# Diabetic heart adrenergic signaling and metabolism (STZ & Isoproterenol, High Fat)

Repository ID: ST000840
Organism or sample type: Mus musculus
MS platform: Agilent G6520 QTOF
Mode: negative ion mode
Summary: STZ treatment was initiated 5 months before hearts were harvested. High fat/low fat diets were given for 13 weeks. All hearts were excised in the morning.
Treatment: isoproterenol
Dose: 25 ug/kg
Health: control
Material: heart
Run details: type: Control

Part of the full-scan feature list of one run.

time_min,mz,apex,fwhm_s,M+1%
24.10,485.959,1.7e3,14,-
24.10,294.876,1.2e3,80,-
24.10,293.875,9.3e2,7,-
24.10,563.941,8.6e2,6,-
24.11,483.962,1.4e3,15,-
24.11,853.023,1.3e3,11,39
24.11,116.951,1.3e3,9,-
24.11,534.790,1.3e3,29,45
24.11,357.075,9.1e2,24,-
24.11,412.810,8.9e2,26,-
24.11,511.968,8.3e2,12,-
24.13,396.850,3.6e3,206,43
24.13,346.042,2.9e3,15,-
24.13,581.954,2.5e3,11,25
24.13,469.965,1.4e3,16,-
24.13,352.844,1.3e3,21,-
24.13,347.031,1.2e3,14,-
24.13,395.852,1.0e3,44,-
24.15,474.825,2.2e3,20,-
24.15,158.917,1.5e3,14,-
24.18,1121.986,8.1e2,250,-
24.23,344.995,2.1e3,11,-
24.25,360.955,1.9e3,11,-
24.25,318.874,8.3e2,14,-
24.26,283.254,1.3e3,5,-
24.30,366.875,8.8e2,27,-
24.34,335.889,1.4e3,44,-
24.36,959.941,8.0e2,42,-
24.38,311.895,9.6e2,31,-
24.39,196.897,1.5e3,11,-
24.41,116.952,1.7e3,14,-
24.41,338.883,1.1e3,16,-
24.41,347.026,9.4e2,13,-
24.43,294.879,9.0e2,17,-
24.44,314.896,9.2e2,12,-
24.46,287.900,1.4e3,27,-
24.49,196.895,1.5e3,34,-
24.49,440.856,1.2e3,74,-
24.51,122.962,1.6e3,243,-
24.51,1121.986,8.1e2,97,-
24.53,366.871,1.1e3,8,-
24.54,559.043,7.9e2,13,-
24.61,116.951,1.4e3,16,-
24.63,370.853,1.1e3,15,-
24.64,294.877,1.4e3,23,-
24.64,314.891,9.5e2,38,-
24.69,329.473,1.6e3,13,-
24.69,162.070,9.3e2,11,-
24.71,274.869,1.5e3,239,-
24.73,346.042,3.2e3,14,-
24.73,206.058,2.3e3,13,-
24.73,581.978,2.0e3,15,-
24.73,377.463,1.2e3,13,48
24.73,397.849,1.0e3,38,-
24.73,566.023,9.3e2,6,-
24.74,290.485,3.2e3,14,39
24.74,172.516,2.3e3,14,-
24.74,382.086,2.2e3,14,28
24.74,266.079,1.8e3,10,-
24.74,209.025,1.1e3,11,-
24.74,78.954,9.2e2,13,-
24.74,504.005,8.5e2,10,-
24.76,500.004,3.2e3,12,18
24.76,338.477,2.9e3,16,-
24.76,269.507,2.7e3,10,-
24.76,599.991,1.7e3,12,26
24.76,352.844,1.3e3,31,-
24.76,506.011,1.3e3,13,-
24.76,677.964,1.0e3,13,32
24.76,311.891,9.9e2,26,-
24.76,250.050,9.6e2,7,-
24.76,562.007,9.3e2,11,-
24.78,299.490,2.3e3,15,-
24.78,309.496,1.9e3,15,-
24.78,312.488,1.6e3,15,-
24.78,250.046,9.3e2,11,-
24.78,114.997,8.3e2,12,-
24.78,312.982,8.3e2,17,-
24.79,251.498,1.2e3,10,-
24.79,370.854,1.2e3,38,-
24.81,339.477,8.3e2,12,-
24.83,347.031,1.1e3,36,-
24.86,314.892,1.1e3,51,-
24.91,318.875,9.9e2,10,-
24.94,350.844,8.3e2,19,-
24.96,330.903,9.6e2,34,-
24.96,559.047,8.7e2,68,-
25.01,366.875,8.5e2,15,-
25.01,256.223,8.3e2,59,-
25.01,397.851,8.1e2,14,-
25.02,318.871,8.5e2,69,-
25.04,259.910,1.6e3,198,-
25.04,332.846,7.9e2,21,-
25.06,335.888,1.9e3,116,-
25.06,398.849,8.2e2,22,-
25.09,176.036,8.0e2,21,-
25.14,116.953,1.8e3,125,-
25.14,194.917,1.7e3,10,-
25.17,440.857,1.2e3,25,-
25.19,366.876,9.1e2,14,-
25.21,412.810,8.8e2,91,-
25.27,289.899,9.7e2,7,-
25.27,456.815,7.9e2,63,-
25.29,230.905,9.2e2,58,-
25.31,283.252,1.6e3,115,26
25.31,366.873,1.2e3,46,-
25.31,426.005,1.1e3,28,-
25.32,120.032,8.5e2,72,-
25.34,311.893,9.3e2,28,-
25.36,442.000,1.1e3,12,-
25.41,338.879,1.2e3,21,-
25.46,808.088,2.5e3,13,32
25.49,403.540,1.1e3,12,-
25.49,330.902,9.3e2,9,-
25.49,176.035,8.1e2,15,-
25.51,380.889,8.5e2,72,-
25.57,156.938,1.6e3,113,-
25.60,433.277,8.0e2,31,-
25.64,314.893,1.2e3,7,-
25.64,330.899,1.1e3,13,-
25.67,534.790,8.0e2,55,-
25.69,364.875,2.0e3,123,-
25.70,287.900,1.4e3,35,-
25.74,395.853,1.0e3,71,-
25.80,257.913,2.1e3,199,-
25.80,260.908,1.2e3,121,-
25.80,314.892,1.2e3,47,-
25.80,959.945,7.8e2,27,-
25.82,173.949,2.1e3,266,-
25.85,311.894,9.7e2,78,-
25.87,312.894,2.8e3,236,-
25.87,316.869,7.8e2,16,-
25.89,283.254,1.2e3,12,-
25.89,440.855,1.2e3,70,-
25.90,174.946,1.9e3,89,-
25.92,332.846,7.7e2,51,-
25.94,196.895,1.6e3,76,-
25.97,318.871,9.8e2,20,-
26.00,382.534,1.6e3,31,-
26.00,330.900,1.2e3,15,-
26.00,294.877,9.7e2,76,-
26.00,938.968,8.9e2,49,-
26.02,398.847,8.9e2,65,-
26.04,350.845,9.5e2,37,-
26.09,136.929,3.8e3,270,-
26.09,210.920,2.1e3,88,-
26.09,138.932,1.1e3,54,-
26.10,197.948,8.8e2,84,-
26.12,505.969,1.9e3,23,-
26.15,766.077,2.9e3,29,26
26.15,155.939,1.6e3,195,-
26.17,260.908,1.3e3,34,-
26.19,371.523,2.3e3,10,-
26.19,176.037,1.0e3,76,-
26.19,294.981,9.3e2,21,-
26.19,767.070,8.0e2,8,-
26.19,313.895,7.7e2,54,-
26.20,338.882,1.4e3,117,-
26.20,230.903,9.6e2,8,-
26.20,318.875,9.0e2,27,-
26.22,257.913,1.9e3,19,-
26.22,474.824,1.3e3,79,-
26.24,276.919,8.5e2,50,-
26.25,447.987,1.6e3,12,-
26.25,456.812,7.9e2,17,-
26.27,397.849,1.2e3,78,-
26.28,330.903,1.3e3,35,-
26.30,332.846,9.0e2,37,-
26.30,289.897,8.2e2,13,-
26.37,337.885,1.6e3,231,-
26.37,352.841,7.9e2,6,-
26.42,196.894,1.9e3,46,-
26.43,257.913,1.8e3,68,-
26.45,293.875,9.1e2,22,-
26.48,366.874,1.1e3,53,-
26.48,591.317,9.7e2,4,-
26.50,463.252,8.3e2,9,-
26.50,297.810,7.9e2,32,-
26.52,473.267,1.3e3,37,-
26.52,489.259,1.2e3,11,-
26.52,294.875,8.7e2,16,-
26.53,663.333,1.0e3,15,-
26.55,432.247,1.5e3,34,-
26.55,268.889,9.4e2,27,-
26.55,574.288,7.8e2,22,-
26.57,214.904,2.3e3,124,-
26.57,310.888,2.1e3,62,-
26.57,682.329,9.6e2,13,-
26.57,675.335,8.3e2,28,-
26.58,258.976,1.7e3,8,-
26.58,607.356,1.4e3,28,-
26.58,671.325,9.7e2,14,-
26.58,681.328,9.5e2,5,-
26.58,488.252,8.6e2,8,-
26.60,691.332,9.7e2,18,-
26.60,674.331,8.1e2,10,-
26.60,657.323,8.0e2,13,-
26.60,783.389,7.7e2,11,-
26.62,234.911,3.8e3,259,-
26.62,836.123,1.3e3,17,30
26.62,503.262,1.3e3,23,43
26.62,711.335,9.0e2,21,69
26.62,735.344,8.9e2,25,-
26.62,665.313,8.7e2,30,-
26.63,210.921,3.0e3,49,-
26.63,587.289,1.2e3,8,-
26.63,475.283,1.0e3,40,-
26.63,111.001,9.5e2,39,-
26.63,488.269,9.0e2,28,-
26.65,449.272,1.5e3,32,-
26.65,416.253,1.2e3,45,37
26.65,463.256,1.0e3,16,36
26.65,477.265,9.1e2,27,-
26.65,727.341,8.8e2,22,-
26.65,737.344,8.2e2,16,-
26.67,214.905,1.8e3,6,-
26.67,699.357,1.7e3,23,-
26.67,617.329,1.7e3,23,-
26.67,637.334,9.8e2,11,-
26.67,174.050,9.2e2,63,-
26.67,517.271,8.5e2,12,-
26.67,417.555,8.5e2,15,-
26.67,674.345,8.2e2,19,-
26.67,645.329,8.0e2,9,-
26.68,433.278,3.8e3,39,-
26.68,487.266,2.1e3,39,-
26.68,591.307,1.4e3,11,-
26.68,489.265,1.3e3,35,-
26.68,661.344,1.1e3,24,-
26.68,753.350,1.1e3,20,-
26.68,711.328,8.4e2,18,-
26.68,603.317,7.9e2,22,-
26.68,741.348,7.8e2,12,-
26.68,330.898,7.7e2,5,-
26.70,601.301,2.6e3,8,42
26.70,461.260,2.0e3,36,35
26.70,643.339,1.3e3,13,-
26.70,289.899,8.8e2,9,-
26.70,791.353,8.8e2,15,-
26.70,176.887,8.6e2,13,-
26.70,366.874,8.5e2,19,-
26.70,1040.006,8.4e2,70,-
26.70,713.332,8.2e2,19,-
26.70,515.263,8.1e2,35,-
26.70,423.257,7.9e2,24,-
26.72,407.262,2.2e3,47,32
26.72,461.266,1.8e3,9,39
26.72,697.331,9.9e2,27,-
26.72,294.980,9.3e2,39,-
26.72,609.331,8.9e2,19,-
26.72,700.359,8.6e2,17,-
26.73,214.903,1.8e3,35,-
26.73,434.276,1.0e3,40,-
26.75,459.289,1.2e3,11,-
26.75,280.221,8.3e2,8,-
26.75,309.087,7.8e2,25,-
26.77,157.115,2.1e3,10,-
26.77,673.340,1.4e3,22,-
26.77,479.277,8.2e2,17,-
26.78,326.020,2.1e3,14,-
26.78,635.322,1.2e3,14,-
26.78,247.032,9.4e2,28,-
26.78,452.980,8.0e2,9,-
26.78,328.019,8.0e2,13,-
26.78,116.922,7.7e2,9,-
26.80,447.258,1.7e3,35,-
26.80,230.974,1.2e3,15,-
26.80,404.216,8.3e2,41,-
26.82,259.910,1.4e3,82,-
26.82,581.344,1.2e3,30,-
26.82,260.911,8.4e2,10,-
26.83,679.195,1.7e3,8,-
26.83,589.255,1.3e3,9,-
26.83,402.999,1.2e3,11,-
26.83,435.265,1.2e3,16,-
26.83,643.330,1.0e3,7,-
26.83,390.237,1.0e3,44,-
26.83,428.993,7.7e2,8,-
26.85,563.096,1.4e3,8,50
26.85,393.015,1.2e3,9,-
26.85,680.195,1.2e3,6,-
26.85,681.190,1.1e3,6,-
26.85,509.112,1.0e3,9,-
26.85,459.286,9.6e2,23,-
26.85,383.051,9.3e2,11,-
26.85,314.891,8.7e2,44,-
26.87,447.000,1.1e3,11,-
26.87,380.891,9.7e2,18,-
26.87,330.906,9.2e2,24,-
26.88,563.238,1.7e3,12,31
26.90,611.295,2.2e3,12,-
26.91,171.129,2.3e3,12,-
26.91,116.955,1.2e3,45,-
26.91,280.973,1.0e3,11,-
26.91,260.906,9.5e2,36,-
26.91,282.238,8.5e2,26,-
26.93,938.971,1.1e3,130,-
26.95,637.308,3.8e3,12,43
26.95,399.037,2.8e3,14,31
26.95,330.965,1.5e3,12,-
26.95,959.941,1.0e3,34,-
26.95,110.996,8.6e2,22,-
26.96,330.961,1.5e3,12,-
26.96,346.051,1.2e3,16,-
26.96,247.037,9.0e2,12,-
26.98,381.192,1.9e3,11,22
26.98,463.267,8.0e2,9,-
27.00,380.960,2.8e3,8,-
27.00,444.955,1.3e3,9,-
27.01,667.300,9.8e2,17,53
27.01,581.336,9.2e2,7,-
27.03,430.957,3.2e3,8,-
27.03,494.950,1.5e3,10,-
27.03,306.062,1.0e3,37,-
27.03,327.216,8.4e2,9,-
27.06,480.954,2.3e3,8,-
27.06,617.287,2.3e3,11,-
27.06,191.012,8.1e2,15,-
27.08,643.302,3.2e3,9,39
27.08,603.940,1.7e3,115,-
27.08,544.946,1.4e3,9,-
27.08,423.029,1.0e3,14,-
27.08,503.255,9.0e2,24,-
27.08,459.005,8.1e2,10,-
27.10,199.161,1.3e3,10,-
27.10,432.246,8.4e2,24,-
27.11,530.948,1.1e3,8,-
27.11,693.948,1.0e3,215,-
27.13,594.939,8.8e2,8,-
27.13,138.932,7.9e2,39,-
27.13,213.176,7.9e2,10,-
27.16,639.313,1.0e3,6,-
27.18,309.159,1.4e3,12,-
27.20,353.188,1.2e3,9,-
27.20,581.333,9.6e2,9,-
27.21,383.052,1.2e3,9,-
27.23,297.141,1.6e3,8,-
27.23,391.266,1.1e3,10,-
27.23,639.323,1.0e3,7,46
27.25,523.088,1.3e3,10,-
27.25,599.284,9.1e2,11,-
27.25,449.277,8.5e2,22,-
27.25,330.902,8.5e2,27,-
27.25,594.292,8.5e2,4,-
27.26,174.048,9.4e2,17,-
27.26,563.040,8.8e2,13,-
27.26,330.961,8.0e2,10,-
27.28,241.205,3.1e3,10,23
27.28,522.090,1.8e3,22,-
27.28,565.043,9.6e2,25,-
27.28,323.176,9.0e2,8,-
27.30,359.103,2.8e3,13,35
27.30,327.218,1.4e3,15,-
27.31,303.218,1.0e3,15,-
27.31,349.192,8.3e2,13,-
27.31,309.166,8.0e2,15,-
27.33,828.964,1.8e3,260,-
27.33,594.287,7.9e2,7,-
27.35,381.217,1.2e3,10,-
27.36,307.181,1.9e3,9,-
27.38,579.058,2.7e3,14,57
27.38,485.066,1.8e3,16,44
27.38,599.298,1.6e3,12,-
27.38,337.193,1.4e3,12,-
27.38,524.271,9.0e2,19,-
27.38,463.263,8.1e2,24,-
27.40,427.122,1.9e3,12,34
27.40,569.076,1.1e3,20,43
27.40,463.102,7.8e2,6,-
27.41,487.066,2.0e3,17,36
27.41,410.222,8.6e2,8,-
27.43,339.186,2.0e3,10,-
27.43,581.053,1.8e3,17,-
27.43,593.110,1.6e3,16,-
27.43,282.240,1.4e3,34,-
27.43,597.299,9.9e2,10,-
27.43,587.091,8.1e2,12,-
27.45,272.873,1.7e3,21,-
27.45,435.242,1.4e3,12,-
27.45,556.303,8.9e2,14,-
27.45,327.216,7.8e2,9,-
27.46,367.225,7.7e2,5,-
27.48,321.196,1.4e3,12,33
27.48,395.232,1.0e3,11,-
27.48,260.907,9.3e2,12,-
27.48,539.125,9.3e2,19,53
27.50,269.238,1.6e3,10,-
27.50,461.256,1.0e3,21,-
27.51,247.034,9.9e2,29,-
27.53,269.234,1.2e3,11,-
27.53,116.956,1.0e3,112,-
27.54,262.994,1.8e3,47,-
27.54,430.958,1.4e3,65,-
27.54,330.965,9.1e2,36,-
27.61,912.539,2.1e3,60,-
27.61,557.437,1.4e3,44,-
27.63,653.074,1.4e3,19,52
27.63,923.482,1.2e3,21,60
27.63,619.311,7.9e2,7,-
27.64,959.955,9.2e2,8,-
